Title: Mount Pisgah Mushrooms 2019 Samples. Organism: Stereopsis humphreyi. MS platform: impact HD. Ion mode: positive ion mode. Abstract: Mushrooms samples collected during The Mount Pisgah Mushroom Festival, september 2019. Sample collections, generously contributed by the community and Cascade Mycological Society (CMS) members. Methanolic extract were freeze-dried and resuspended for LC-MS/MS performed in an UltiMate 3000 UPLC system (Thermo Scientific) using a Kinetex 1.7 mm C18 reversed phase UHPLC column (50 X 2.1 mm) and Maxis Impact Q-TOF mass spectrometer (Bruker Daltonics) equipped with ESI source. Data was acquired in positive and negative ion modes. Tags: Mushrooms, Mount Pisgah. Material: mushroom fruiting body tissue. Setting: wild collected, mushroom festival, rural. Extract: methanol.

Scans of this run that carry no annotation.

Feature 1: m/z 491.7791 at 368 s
81.0384 / 0.04
95.0548 / 0.10
109.0729 / 0.08
127.0058 / 0.26
137.1058 / 0.04
161.1097 / 0.05
175.1263 / 0.06
177.1057 / 0.05
179.1209 / 0.06
184.0693 / 0.26
185.0770 / 0.22
186.0849 / 0.79
187.0884 / 0.08
199.0947 / 0.09
205.1403 / 0.11
230.0783 / 1.00
231.0814 / 0.12
232.0752 / 0.04
245.2100 / 0.07
263.2234 / 0.11
273.2079 / 0.06
301.2031 / 0.30
302.2072 / 0.07
319.2230 / 0.12
320.2218 / 0.05
337.2621 / 0.05
357.2314 / 0.06
359.2494 / 0.04
375.2438 / 0.06
411.7859 / 0.13
412.2886 / 0.05
420.7914 / 0.10
421.2957 / 0.08
455.2101 / 0.06
473.2250 / 0.18
489.3492 / 0.07

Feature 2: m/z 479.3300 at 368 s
377.2574 / 0.50
378.2611 / 0.12
379.2634 / 0.02
479.3295 / 1.00

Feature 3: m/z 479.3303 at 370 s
93.0384 / 0.01
95.0553 / 0.01
107.0566 / 0.01
109.0732 / 0.01
127.0054 / 0.01
131.0623 / 0.01
135.0904 / 0.01
151.0883 / 0.01
153.1041 / 0.01
161.1077 / 0.01
184.0704 / 0.01
186.0844 / 0.01
187.0902 / 0.01
205.1354 / 0.01
230.0773 / 0.01
281.1566 / 0.01
299.1484 / 0.01
309.1972 / 0.01
337.2634 / 0.01
371.2090 / 0.01
377.2574 / 0.39
378.2603 / 0.10
379.2577 / 0.01
449.2955 / 0.01
461.1980 / 0.02
462.2047 / 0.01
477.3253 / 0.02
479.3302 / 1.00

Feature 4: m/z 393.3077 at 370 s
95.0548 / 0.26
157.0780 / 0.24
169.0792 / 0.18
183.0955 / 0.23
194.0888 / 0.19
195.0957 / 0.34
197.1120 / 0.44
207.0973 / 0.18
208.1075 / 0.17
209.1135 / 0.97
210.1158 / 0.16
211.1283 / 0.36
213.1088 / 0.23
215.1234 / 0.29
221.1132 / 0.56
223.1299 / 0.68
224.1341 / 0.17
227.1257 / 0.74
228.1301 / 0.18
229.1418 / 0.15
234.1227 / 0.15
235.1315 / 0.33
237.1462 / 0.28
239.1265 / 0.36
241.1419 / 0.64
249.1475 / 0.75
250.1552 / 0.39
251.1641 / 0.24
267.1599 / 1.00
268.1635 / 0.22
291.1990 / 0.20
305.2140 / 0.32
375.2951 / 0.54
376.3031 / 0.17
377.3119 / 0.27
393.3082 / 0.18

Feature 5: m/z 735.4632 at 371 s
137.0347 / 0.06
147.0929 / 0.04
173.1108 / 0.04
175.1267 / 0.04
177.1061 / 0.09
179.1221 / 0.09
203.1237 / 0.05
205.1376 / 0.04
249.1326 / 0.17
250.1379 / 0.04
267.1437 / 0.05
273.2059 / 0.07
283.1911 / 0.04
301.2034 / 0.62
302.2082 / 0.14
303.2177 / 0.06
319.2151 / 0.09
337.2635 / 0.09
357.2311 / 0.18
358.2368 / 0.05
375.2431 / 0.04
455.2175 / 0.07
473.2265 / 0.19
474.2284 / 0.08
585.4144 / 0.19
586.4152 / 0.09
607.3995 / 0.03
617.4379 / 0.05
637.4832 / 0.22
638.4857 / 0.13
639.4232 / 1.00
640.4283 / 0.36
641.4292 / 0.07
732.4919 / 0.05
733.4909 / 0.09
735.4647 / 0.39

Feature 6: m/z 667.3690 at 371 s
133.0622 / 0.07
135.0900 / 0.10
197.0570 / 0.06
197.1138 / 0.07
251.1091 / 0.23
257.1754 / 0.06
265.1239 / 0.14
273.2101 / 0.07
283.2465 / 0.07
295.2105 / 0.06
301.1993 / 0.06
311.1377 / 0.35
317.1984 / 0.06
319.2128 / 0.18
320.2188 / 0.08
333.1971 / 0.06
333.2304 / 0.05
357.1974 / 0.06
365.1867 / 0.20
366.1858 / 0.06
379.2008 / 0.59
380.2019 / 0.10
425.2092 / 0.28
426.2117 / 0.09
465.2825 / 0.06
493.2746 / 0.33
494.2781 / 0.08
539.2787 / 0.07
607.3417 / 0.19
622.0308 / 0.28
626.4161 / 0.06
648.4383 / 0.06
664.4656 / 0.29
665.4427 / 0.35
665.4941 / 0.76
667.3682 / 1.00

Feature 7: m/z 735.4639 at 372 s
123.0536 / 0.06
135.0536 / 0.06
137.0331 / 0.06
173.0003 / 0.06
177.1045 / 0.09
179.1220 / 0.19
203.1218 / 0.07
205.1400 / 0.05
249.1326 / 0.16
263.2240 / 0.05
273.2082 / 0.14
301.2045 / 1.00
302.2078 / 0.25
303.2172 / 0.12
319.2173 / 0.16
337.2638 / 0.13
357.2324 / 0.32
358.2389 / 0.09
375.2437 / 0.06
455.2160 / 0.13
456.2208 / 0.06
473.2264 / 0.34
474.2312 / 0.07
585.4108 / 0.17
586.4192 / 0.07
599.5023 / 0.06
607.3961 / 0.06
617.4365 / 0.05
637.4843 / 0.29
638.4845 / 0.11
639.4221 / 0.97
640.4296 / 0.35
641.4305 / 0.08
732.4754 / 0.07
733.5002 / 0.29
735.4669 / 0.54

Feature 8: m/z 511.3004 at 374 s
71.0520 / 0.08
81.0370 / 0.07
83.0529 / 0.07
85.0692 / 0.15
88.0798 / 0.03
89.0283 / 0.04
95.0549 / 0.23
97.0705 / 0.08
103.0448 / 0.05
109.0724 / 0.19
123.0905 / 0.11
135.0898 / 0.03
137.1070 / 0.05
149.1085 / 0.03
151.1245 / 0.04
221.2085 / 0.03
239.2204 / 0.38
240.2261 / 0.06
245.0605 / 0.05
256.2471 / 0.07
257.2322 / 1.00
258.2361 / 0.10
275.2442 / 0.22
283.2493 / 0.08
325.2027 / 0.07
326.2051 / 0.03
341.1965 / 0.03
369.1952 / 0.62
370.1986 / 0.15
387.2043 / 0.04
399.2086 / 0.07
479.2733 / 0.55
480.2755 / 0.20
481.2753 / 0.03
508.3438 / 0.04
509.3388 / 0.16

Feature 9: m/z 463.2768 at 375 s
131.0200 / 0.01
355.2142 / 0.35
356.2180 / 0.08
357.2188 / 0.01
373.2247 / 0.01
463.2767 / 1.00

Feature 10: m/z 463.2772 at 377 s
81.0363 / 0.02
95.0551 / 0.04
97.0693 / 0.01
105.0433 / 0.01
107.0566 / 0.01
109.0719 / 0.03
118.0603 / 0.01
119.0582 / 0.01
121.0757 / 0.02
123.0891 / 0.01
131.0246 / 0.01
133.0726 / 0.01
135.0898 / 0.02
137.1083 / 0.01
145.0748 / 0.01
147.0919 / 0.02
149.1062 / 0.02
150.0683 / 0.02
151.0516 / 0.01
179.0860 / 0.01
215.0879 / 0.01
225.0265 / 0.01
327.2205 / 0.01
335.3161 / 0.01
345.3411 / 0.01
355.2147 / 0.42
356.2168 / 0.09
357.2180 / 0.01
373.2254 / 0.02
411.3897 / 0.02
412.3948 / 0.01
418.3050 / 0.01
447.2797 / 0.01
461.2572 / 0.03
461.3179 / 0.01
463.2765 / 1.00

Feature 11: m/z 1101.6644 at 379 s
111.0508 / 0.01
129.0653 / 0.01
239.1488 / 0.01
275.1333 / 0.01
297.1543 / 0.01
425.2419 / 0.01
553.3309 / 0.05
554.3345 / 0.01
571.3087 / 0.03
572.3103 / 0.01
575.4275 / 0.01
681.4138 / 0.01
689.4967 / 0.01
690.5017 / 0.01
699.3940 / 0.05
700.4005 / 0.02
827.4821 / 0.04
828.4819 / 0.02
955.5712 / 0.04
956.5720 / 0.02
957.5819 / 0.01
1099.6475 / 0.03
1101.6635 / 1.00

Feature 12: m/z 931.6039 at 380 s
184.0537 / 0.05
210.1312 / 0.12
211.1308 / 0.05
228.1417 / 0.06
229.1453 / 0.03
319.2140 / 0.02
321.2280 / 0.03
337.2676 / 0.02
434.3008 / 0.02
437.1884 / 0.02
457.2236 / 0.02
465.2913 / 0.12
466.2981 / 0.02
473.3168 / 0.02
493.3291 / 0.02
493.3846 / 0.06
494.3907 / 0.02
495.3063 / 0.04
495.3585 / 0.02
503.4039 / 0.04
505.3498 / 0.04
515.3546 / 0.02
517.3447 / 0.03
523.3611 / 0.03
549.3880 / 0.02
599.4898 / 0.02
737.4518 / 0.02
838.5880 / 0.02
910.6263 / 0.02
911.5630 / 0.02
911.6246 / 0.04
927.5567 / 0.02
927.6077 / 0.02
928.5739 / 0.09
929.5798 / 0.24
931.6033 / 1.00

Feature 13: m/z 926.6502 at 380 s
184.0537 / 0.06
210.1300 / 1.00
211.1333 / 0.17
228.1440 / 0.49
229.1430 / 0.07
328.2007 / 0.06
335.2406 / 0.07
337.2610 / 0.11
338.2646 / 0.07
339.2762 / 0.05
433.2952 / 0.05
447.2766 / 0.05
449.2978 / 0.06
455.3054 / 0.08
465.2922 / 0.55
466.2953 / 0.21
467.3047 / 0.10
481.3622 / 0.08
493.3837 / 0.14
495.3118 / 0.10
496.3043 / 0.05
497.3553 / 0.11
498.3314 / 0.07
503.4050 / 0.15
504.3989 / 0.07
505.3459 / 0.12
517.3500 / 0.17
549.3732 / 0.07
555.3654 / 0.07
909.6252 / 0.32
910.6252 / 0.09
911.5677 / 0.08
923.5667 / 0.13
924.5508 / 0.13
924.6454 / 0.09
926.6476 / 0.44

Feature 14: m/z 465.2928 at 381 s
80.9161 / 0.01
109.0741 / 0.01
121.0745 / 0.01
123.0895 / 0.01
131.0202 / 0.03
133.0764 / 0.01
149.0714 / 0.01
151.0895 / 0.01
168.0433 / 0.01
173.0766 / 0.01
185.0769 / 0.01
221.1289 / 0.01
255.1645 / 0.01
355.2139 / 0.03
357.2309 / 0.23
358.2315 / 0.05
363.2822 / 0.01
375.2454 / 0.01
389.2619 / 0.01
427.3171 / 0.01
463.2785 / 0.05
463.3277 / 0.02
465.2920 / 1.00

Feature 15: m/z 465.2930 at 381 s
81.0346 / 0.01
93.0370 / 0.02
105.0419 / 0.01
110.0385 / 0.01
119.0587 / 0.01
121.0728 / 0.02
145.0785 / 0.01
149.0701 / 0.01
151.0867 / 0.01
179.0480 / 0.01
199.1272 / 0.01
263.1386 / 0.01
355.2137 / 0.03
357.2297 / 0.38
358.2306 / 0.08
359.2360 / 0.01
375.2387 / 0.01
462.3061 / 0.01
463.2224 / 0.01
463.2740 / 0.10
463.3304 / 0.03
465.2926 / 1.00

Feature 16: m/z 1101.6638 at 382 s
283.1919 / 0.02
297.1523 / 0.03
321.2255 / 0.03
322.2418 / 0.03
425.2441 / 0.02
495.3037 / 0.05
496.2982 / 0.02
551.4034 / 0.02
553.3253 / 0.04
571.3099 / 0.03
591.3958 / 0.03
599.4789 / 0.02
625.3571 / 0.17
626.3550 / 0.06
627.4006 / 0.02
631.4326 / 0.03
635.4351 / 0.03
643.4233 / 0.14
644.4178 / 0.08
645.4242 / 0.03
647.4316 / 0.04
661.4626 / 0.03
673.4363 / 0.02
680.6690 / 0.03
699.3945 / 0.06
700.4009 / 0.03
827.4737 / 0.07
828.4717 / 0.03
953.5859 / 0.02
955.5685 / 0.07
956.5708 / 0.02
1097.7281 / 0.04
1098.6970 / 0.05
1098.7661 / 0.04
1099.6443 / 0.35
1101.6647 / 1.00

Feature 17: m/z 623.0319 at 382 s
137.0334 / 0.11
173.1309 / 0.04
249.1327 / 0.16
289.9277 / 0.05
331.9420 / 0.08
337.2630 / 0.08
351.9535 / 0.06
383.1939 / 0.05
393.9645 / 0.12
413.9706 / 0.12
415.9652 / 0.10
455.9818 / 0.13
457.9778 / 0.05
475.9908 / 0.20
477.9832 / 0.28
540.0026 / 0.83
541.0047 / 0.09
558.0152 / 0.27
585.4149 / 0.05
620.4460 / 0.04
621.4037 / 0.14
623.0313 / 1.00

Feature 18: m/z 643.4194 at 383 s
83.0534 / 0.02
109.0736 / 0.01
119.0573 / 0.01
123.0525 / 0.01
123.0883 / 0.01
135.0554 / 0.02
135.0917 / 0.02
147.0894 / 0.01
159.0923 / 0.01
189.0906 / 0.01
197.1113 / 0.01
201.1416 / 0.01
206.1351 / 0.01
213.1443 / 0.01
227.1108 / 0.01
253.2025 / 0.01
265.1714 / 0.01
307.1403 / 0.05
319.2141 / 0.07
321.2321 / 0.06
322.2381 / 0.04
323.1898 / 0.01
323.2422 / 0.01
331.1790 / 0.01
335.2100 / 0.01
337.2646 / 0.01
339.1875 / 0.01
341.1988 / 0.02
349.2239 / 0.01
363.1758 / 0.01
391.3064 / 0.01
615.4289 / 0.01
629.4670 / 0.01
640.4195 / 0.02
641.4341 / 0.08
643.4177 / 1.00

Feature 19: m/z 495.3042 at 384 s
95.0551 / 0.06
98.9547 / 0.04
121.0740 / 0.04
123.0548 / 0.03
127.0078 / 0.02
133.0750 / 0.02
149.1096 / 0.02
161.1090 / 0.03
163.0508 / 0.03
175.1247 / 0.03
177.1051 / 0.03
184.0661 / 0.06
186.0849 / 0.06
207.0856 / 0.04
230.0776 / 0.08
263.2233 / 0.04
301.2063 / 0.02
325.1977 / 0.03
337.2643 / 0.07
339.2791 / 0.04
341.2014 / 0.04
343.2137 / 0.02
355.2155 / 0.52
356.2175 / 0.09
357.1919 / 0.03
357.2365 / 0.04
379.2559 / 0.03
381.2649 / 0.06
425.2538 / 0.03
435.3156 / 0.03
463.2776 / 0.03
475.2792 / 0.02
493.2400 / 0.03
493.3322 / 0.12
493.3585 / 0.13
495.3049 / 1.00

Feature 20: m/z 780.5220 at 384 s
107.0558 / 0.03
121.0743 / 0.03
133.0744 / 0.03
137.0723 / 0.03
163.9880 / 0.03
175.1275 / 0.11
184.0524 / 0.21
205.1356 / 0.04
207.9806 / 0.04
261.1678 / 0.04
285.2051 / 0.03
303.2196 / 0.30
304.2260 / 0.08
306.2699 / 0.04
319.2155 / 0.03
337.2630 / 0.06
338.2668 / 0.03
341.2367 / 0.07
359.2486 / 0.49
360.2531 / 0.15
377.2541 / 0.03
425.2572 / 0.05
457.2329 / 0.04
475.2388 / 0.03
597.4845 / 0.07
599.5018 / 0.05
639.4974 / 1.00
640.5017 / 0.52
641.5021 / 0.13
679.4952 / 0.05
685.5019 / 0.03
737.4794 / 0.03
777.5279 / 0.08
778.4991 / 0.04
778.5313 / 0.04
780.5203 / 0.06

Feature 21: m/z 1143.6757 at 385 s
297.1542 / 0.01
407.2413 / 0.01
425.2435 / 0.02
467.2198 / 0.01
553.3323 / 0.04
554.3395 / 0.01
574.3254 / 0.01
595.3159 / 0.01
613.3172 / 0.05
614.3286 / 0.02
681.4230 / 0.01
723.3922 / 0.01
741.4048 / 0.06
742.4095 / 0.01
743.4177 / 0.01
869.4935 / 0.04
870.4913 / 0.01
871.4982 / 0.01
997.5822 / 0.04
998.5903 / 0.01
999.5831 / 0.01
1141.6571 / 0.02
1141.8043 / 0.01
1143.6753 / 1.00

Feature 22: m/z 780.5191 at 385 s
120.9398 / 0.07
121.0735 / 0.07
123.0894 / 0.08
175.1249 / 0.15
184.0521 / 0.56
207.9789 / 0.08
263.2216 / 0.07
303.2196 / 0.43
304.2244 / 0.08
319.2163 / 0.08
321.2267 / 0.08
337.2629 / 0.17
359.2482 / 0.59
360.2527 / 0.15
377.2651 / 0.07
403.3119 / 0.07
425.2556 / 0.09
495.3066 / 0.07
597.4858 / 0.37
598.4833 / 0.11
599.5010 / 0.20
600.5023 / 0.13
637.4897 / 0.08
639.4996 / 1.00
640.5010 / 0.65
641.5045 / 0.11
661.4799 / 0.20
662.4837 / 0.11
679.4928 / 0.33
680.4985 / 0.17
685.5049 / 0.13
759.4560 / 0.09
777.4642 / 0.25
777.5385 / 0.21
778.5098 / 0.17
780.5192 / 0.17

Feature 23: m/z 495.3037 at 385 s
81.0364 / 0.03
95.0531 / 0.03
98.9545 / 0.04
105.0408 / 0.05
107.0575 / 0.05
109.0706 / 0.03
121.0760 / 0.04
127.0066 / 0.06
154.9864 / 0.06
172.9965 / 0.03
173.0737 / 0.04
173.1119 / 0.03
184.0528 / 0.05
185.0769 / 0.03
186.0831 / 0.07
187.0887 / 0.05
207.0780 / 0.07
217.1328 / 0.03
230.0765 / 0.07
251.1109 / 0.03
301.2042 / 0.04
325.1986 / 0.06
337.2657 / 0.09
341.1958 / 0.08
343.2584 / 0.03
355.2137 / 0.66
356.2206 / 0.14
357.1904 / 0.04
357.2269 / 0.06
360.2122 / 0.04
373.2307 / 0.04
493.2430 / 0.03
493.3285 / 0.13
493.3549 / 0.12
493.4171 / 0.03
495.3037 / 1.00

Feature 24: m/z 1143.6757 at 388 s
297.1533 / 0.01
317.1482 / 0.01
407.2372 / 0.01
425.2443 / 0.02
485.2324 / 0.01
553.3326 / 0.05
554.3301 / 0.01
595.3110 / 0.01
613.3159 / 0.04
614.3196 / 0.02
681.4232 / 0.02
682.4264 / 0.01
733.5178 / 0.01
741.4089 / 0.07
742.4124 / 0.02
743.4194 / 0.01
869.4949 / 0.04
870.5001 / 0.03
871.4984 / 0.01
997.5786 / 0.04
998.5820 / 0.02
999.5776 / 0.01
1000.5798 / 0.01
1141.6637 / 0.02
1143.6750 / 1.00

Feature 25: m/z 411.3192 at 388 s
69.0363 / 0.08
83.0532 / 0.14
93.0386 / 0.10
107.0576 / 0.13
109.0720 / 0.11
121.0384 / 0.09
121.0737 / 0.15
133.0744 / 0.13
135.0550 / 0.15
145.0767 / 0.15
147.0560 / 0.08
149.1082 / 0.14
157.0794 / 0.10
159.0948 / 0.09
161.0749 / 0.09
163.0894 / 0.08
173.0743 / 1.00
174.0772 / 0.10
175.0891 / 0.23
185.1114 / 0.09
187.0919 / 0.07
189.0719 / 0.09
191.0861 / 0.94
192.0892 / 0.09
199.1278 / 0.08
205.1043 / 0.07
213.1081 / 0.11
227.1257 / 0.12
229.1409 / 0.08
251.1608 / 0.10
269.1737 / 0.11
285.1716 / 0.09
287.1854 / 0.10
393.3096 / 0.07
395.3221 / 0.15
411.3175 / 1.00

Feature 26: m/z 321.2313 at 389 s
81.0363 / 0.02
95.0550 / 0.05
97.0709 / 0.03
105.0402 / 0.02
107.0568 / 0.05
109.0365 / 0.08
109.0719 / 0.04
110.0405 / 0.02
111.0502 / 0.04
119.0577 / 0.05
121.0738 / 0.04
123.0534 / 0.94
124.0562 / 0.08
133.0737 / 0.03
135.0549 / 0.17
135.0903 / 0.03
136.0614 / 0.03
137.0692 / 0.06
139.0856 / 0.04
145.0743 / 0.03
147.0948 / 0.03
149.0708 / 0.05
149.1079 / 0.02
159.0960 / 0.03
165.1037 / 0.03
173.1120 / 0.03
177.1053 / 0.04
179.1217 / 0.24
247.1530 / 0.05
253.1605 / 0.02
265.1646 / 1.00
266.1683 / 0.11
279.1802 / 0.04
303.2202 / 0.05
319.2118 / 0.03
321.2304 / 0.55

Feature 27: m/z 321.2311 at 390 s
81.0375 / 0.03
91.0235 / 0.02
95.0560 / 0.07
107.0559 / 0.03
109.0370 / 0.05
109.0720 / 0.04
111.0513 / 0.02
119.0573 / 0.04
121.0745 / 0.04
122.0440 / 0.02
123.0535 / 1.00
124.0574 / 0.06
133.0746 / 0.05
135.0553 / 0.17
135.0915 / 0.02
136.0606 / 0.02
137.0706 / 0.07
145.0767 / 0.07
147.0926 / 0.03
149.0720 / 0.06
159.0952 / 0.02
163.0870 / 0.02
173.1083 / 0.02
177.1047 / 0.02
179.1225 / 0.17
180.1255 / 0.02
187.1266 / 0.04
205.1388 / 0.02
211.1305 / 0.02
247.1518 / 0.04
265.1642 / 0.86
266.1677 / 0.15
279.1819 / 0.03
303.2177 / 0.07
319.2101 / 0.02
321.2313 / 0.52

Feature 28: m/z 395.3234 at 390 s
69.0350 / 0.24
83.0545 / 0.20
109.0718 / 0.20
121.0732 / 0.19
130.0600 / 0.23
131.0586 / 0.17
133.0744 / 0.21
143.0592 / 0.22
145.0780 / 0.21
157.0775 / 0.51
159.0936 / 0.43
171.0950 / 0.23
173.1092 / 0.17
183.0957 / 0.24
185.1110 / 0.27
195.0976 / 0.28
197.1137 / 0.27
199.1291 / 0.38
209.1145 / 0.38
211.1282 / 0.56
213.1445 / 0.31
223.1305 / 0.36
225.1443 / 0.28
235.1310 / 0.19
237.1473 / 0.18
249.1485 / 0.48
250.1551 / 0.53
251.1621 / 0.48
252.1685 / 0.24
253.1766 / 0.38
293.2156 / 0.18
307.2310 / 0.20
375.2944 / 1.00
376.3001 / 0.32
377.3113 / 0.31
395.3237 / 0.30

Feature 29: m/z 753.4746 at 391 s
184.0502 / 0.03
263.2234 / 0.02
277.1997 / 0.02
279.1471 / 0.01
301.2039 / 0.01
303.2170 / 0.03
304.2203 / 0.02
317.2000 / 0.01
319.2159 / 0.29
320.2193 / 0.06
337.2271 / 0.16
338.2312 / 0.03
393.2574 / 0.03
433.3017 / 0.02
457.2272 / 0.01
473.2257 / 0.05
491.2379 / 0.03
599.5023 / 0.07
613.4843 / 0.04
614.4852 / 0.02
635.4594 / 0.03
636.4677 / 0.02
653.4761 / 0.34
654.4788 / 0.14
655.4953 / 1.00
656.4962 / 0.53
657.5023 / 0.15
658.5137 / 0.02
673.5045 / 0.09
674.5026 / 0.04
675.5079 / 0.01
750.4816 / 0.02
750.5250 / 0.02
751.4555 / 0.14
751.5385 / 0.02
753.4745 / 0.31

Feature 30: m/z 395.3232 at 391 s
69.0355 / 0.48
83.0532 / 0.38
95.0550 / 0.29
107.0579 / 0.21
109.0732 / 0.31
121.0733 / 0.23
131.0590 / 0.26
145.0756 / 0.29
155.0621 / 0.36
157.0782 / 0.91
159.0940 / 0.60
169.0793 / 0.34
171.0942 / 0.29
183.0957 / 0.50
185.1118 / 0.39
195.0963 / 0.27
197.1125 / 0.41
199.1283 / 0.56
209.1130 / 0.42
211.1300 / 1.00
213.1452 / 0.40
223.1298 / 0.34
225.1469 / 0.43
235.1300 / 0.26
237.1458 / 0.29
249.1484 / 0.57
250.1551 / 0.50
251.1629 / 0.76
252.1702 / 0.28
253.1790 / 0.44
269.1745 / 0.26
293.2128 / 0.22
375.2952 / 0.96
376.3018 / 0.22
377.3089 / 0.33
395.3210 / 0.28

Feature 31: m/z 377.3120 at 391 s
81.0368 / 0.03
83.0545 / 0.03
93.0388 / 0.04
95.0548 / 0.04
107.0563 / 0.08
109.0725 / 0.02
121.0735 / 0.05
129.0434 / 0.03
142.0524 / 0.05
149.1080 / 0.12
150.1121 / 0.02
155.0615 / 0.05
157.0778 / 1.00
158.0816 / 0.13
159.0934 / 0.54
160.0965 / 0.05
163.1234 / 0.02
171.0946 / 0.08
173.1091 / 0.02
183.0957 / 0.04
195.0960 / 0.02
197.1110 / 0.05
199.1285 / 0.02
209.1120 / 0.04
211.1293 / 0.04
223.1319 / 0.02
225.1460 / 0.03
235.1323 / 0.02
237.1475 / 0.03
249.1478 / 0.07
250.1560 / 0.04
251.1626 / 0.05
252.1697 / 0.03
253.1787 / 0.04
375.2965 / 0.11
377.3112 / 0.60

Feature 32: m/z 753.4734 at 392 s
95.0543 / 0.01
109.0719 / 0.01
184.0522 / 0.01
263.2225 / 0.01
277.1986 / 0.01
291.2186 / 0.01
301.2039 / 0.01
303.2211 / 0.02
319.2171 / 0.26
320.2189 / 0.05
321.2302 / 0.02
337.2279 / 0.12
338.2313 / 0.02
393.2578 / 0.02
473.2264 / 0.04
474.2304 / 0.02
491.2371 / 0.02
547.4662 / 0.01
599.4971 / 0.05
600.4921 / 0.02
613.4817 / 0.03
635.4641 / 0.03
636.4693 / 0.01
653.4759 / 0.19
654.4774 / 0.07
655.4943 / 1.00
656.4970 / 0.49
657.5003 / 0.11
658.5001 / 0.01
673.5055 / 0.07
674.5050 / 0.03
733.4411 / 0.01
750.5062 / 0.02
751.4531 / 0.08
753.4739 / 0.32

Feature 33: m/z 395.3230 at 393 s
69.0355 / 0.40
81.0374 / 0.19
83.0533 / 0.37
109.0728 / 0.27
121.0730 / 0.20
123.0901 / 0.21
143.0610 / 0.33
155.0617 / 0.20
157.0775 / 0.70
159.0937 / 0.33
169.0814 / 0.23
171.0951 / 0.28
183.0946 / 0.39
185.1108 / 0.32
195.0966 / 0.32
196.1033 / 0.18
197.1122 / 0.52
199.1284 / 0.55
209.1122 / 0.55
211.1298 / 0.93
212.1337 / 0.24
213.1446 / 0.43
223.1299 / 0.34
225.1466 / 0.41
235.1317 / 0.21
237.1468 / 0.23
249.1473 / 0.48
250.1551 / 0.53
251.1625 / 0.77
252.1675 / 0.20
253.1794 / 0.60
269.1730 / 0.27
293.2147 / 0.25
375.2965 / 1.00
377.3124 / 0.38
395.3235 / 0.34

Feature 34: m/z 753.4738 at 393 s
184.0527 / 0.01
319.2151 / 0.28
320.2194 / 0.06
321.2274 / 0.01
337.2280 / 0.11
338.2304 / 0.02
375.2433 / 0.01
393.2572 / 0.03
473.2249 / 0.02
491.2367 / 0.03
599.4872 / 0.02
613.4810 / 0.02
653.4758 / 0.08
654.4807 / 0.03
655.4943 / 1.00
656.4974 / 0.46
657.4996 / 0.10
658.4996 / 0.02
673.5036 / 0.08
674.5081 / 0.03
750.4831 / 0.01
751.4548 / 0.03
753.4735 / 0.28

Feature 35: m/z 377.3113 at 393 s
69.0354 / 0.04
81.0380 / 0.03
93.0402 / 0.04
95.0547 / 0.02
107.0574 / 0.08
109.0723 / 0.03
121.0735 / 0.05
129.0446 / 0.04
135.0911 / 0.05
142.0531 / 0.06
143.0604 / 0.03
149.1081 / 0.11
155.0630 / 0.06
157.0780 / 1.00
158.0810 / 0.14
159.0932 / 0.60
160.0976 / 0.08
171.0943 / 0.10
173.1106 / 0.03
183.0958 / 0.06
185.1104 / 0.03
195.0944 / 0.03
197.1143 / 0.06
209.1132 / 0.04
211.1291 / 0.05
223.1315 / 0.04
225.1471 / 0.03
235.1295 / 0.03
237.1467 / 0.04
249.1481 / 0.10
250.1552 / 0.06
251.1638 / 0.06
252.1723 / 0.06
253.1787 / 0.08
375.2952 / 0.12
377.3114 / 0.73

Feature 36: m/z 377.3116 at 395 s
81.0374 / 0.05
93.0399 / 0.06
95.0556 / 0.04
107.0573 / 0.05
121.0738 / 0.06
123.0906 / 0.04
135.0900 / 0.04
141.0439 / 0.03
142.0517 / 0.05
143.0612 / 0.04
145.0758 / 0.07
149.1083 / 0.17
155.0615 / 0.06
157.0778 / 1.00
158.0818 / 0.14
159.0933 / 0.54
160.0982 / 0.06
163.1282 / 0.03
169.0800 / 0.03
171.0944 / 0.13
173.1115 / 0.04
183.0942 / 0.04
185.1098 / 0.04
195.0981 / 0.05
197.1135 / 0.11
209.1169 / 0.03
211.1269 / 0.05
225.1444 / 0.03
237.1471 / 0.08
249.1478 / 0.04
250.1541 / 0.03
251.1654 / 0.06
252.1702 / 0.04
253.1774 / 0.05
375.2990 / 0.05
377.3115 / 0.62

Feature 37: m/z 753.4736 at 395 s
207.1182 / 0.01
263.2191 / 0.02
319.2154 / 0.32
320.2192 / 0.09
321.2293 / 0.05
337.2287 / 0.12
338.2297 / 0.02
393.2559 / 0.04
473.2271 / 0.03
491.2358 / 0.02
513.3449 / 0.02
578.4793 / 0.02
599.5016 / 0.07
600.4731 / 0.02
600.5034 / 0.02
613.4784 / 0.02
635.4740 / 0.02
636.4684 / 0.01
650.4111 / 0.01
652.4669 / 0.02
653.4761 / 0.14
654.4807 / 0.08
655.4934 / 1.00
656.4966 / 0.48
657.4992 / 0.11
658.5009 / 0.02
668.4242 / 0.02
673.5048 / 0.09
674.5095 / 0.04
699.4687 / 0.02
700.4480 / 0.04
750.4825 / 0.02
750.5478 / 0.02
751.4562 / 0.07
751.5361 / 0.03
753.4769 / 0.28

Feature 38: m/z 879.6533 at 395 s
123.0135 / 0.08
165.1038 / 0.06
184.0530 / 0.56
213.1459 / 0.08
243.0537 / 0.07
301.2031 / 0.07
319.2101 / 0.12
321.2362 / 0.07
323.2186 / 0.06
337.2627 / 0.08
377.3034 / 0.07
378.3138 / 0.08
420.1855 / 0.06
424.2989 / 0.11
451.3143 / 1.00
452.3178 / 0.28
453.3255 / 0.14
457.2300 / 0.12
469.3228 / 0.10
479.4090 / 0.10
615.5128 / 0.08
655.4955 / 0.27
673.5328 / 0.07
753.4761 / 0.13
763.3901 / 0.07
779.4348 / 0.07
781.4388 / 0.36
782.4344 / 0.13
820.5482 / 0.10
849.5669 / 0.08
876.6061 / 0.15
876.6600 / 0.11
876.7446 / 0.06
877.5238 / 0.20
877.6167 / 0.26
877.7737 / 0.08

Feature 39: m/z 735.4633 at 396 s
95.0549 / 0.06
135.0534 / 0.06
135.0913 / 0.04
173.1118 / 0.08
175.1248 / 0.08
177.1058 / 0.13
179.1215 / 0.15
203.1222 / 0.05
205.1391 / 0.07
263.2228 / 0.07
273.2076 / 0.09
283.1921 / 0.06
301.2038 / 1.00
302.2067 / 0.29
303.2190 / 0.13
319.2159 / 0.11
337.2622 / 0.12
357.2327 / 0.35
358.2362 / 0.06
359.2454 / 0.05
375.2432 / 0.05
455.2170 / 0.15
473.2266 / 0.34
474.2324 / 0.09
475.2323 / 0.04
573.4824 / 0.06
575.5033 / 0.05
617.4503 / 0.05
637.4857 / 0.38
638.4885 / 0.20
639.4874 / 0.07
655.4925 / 0.08
656.5021 / 0.05
732.4945 / 0.08
733.4877 / 0.15
735.4641 / 0.51

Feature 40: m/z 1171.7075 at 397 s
129.0648 / 0.01
240.1556 / 0.01
327.1769 / 0.01
329.1486 / 0.01
355.1793 / 0.01
425.2441 / 0.02
450.2361 / 0.01
501.1950 / 0.01
553.3342 / 0.03
603.3673 / 0.01
615.4354 / 0.01
641.3555 / 0.05
643.3669 / 0.01
645.4570 / 0.01
671.4785 / 0.01
672.4959 / 0.01
681.3918 / 0.01
681.4392 / 0.01
691.5118 / 0.01
729.4530 / 0.01
735.4630 / 0.02
741.4413 / 0.01
769.4384 / 0.05
770.4332 / 0.01
897.5255 / 0.04
898.5167 / 0.02
1025.6112 / 0.05
1026.6268 / 0.02
1027.6016 / 0.01
1169.6910 / 0.03
1169.7559 / 0.01
1171.7081 / 1.00
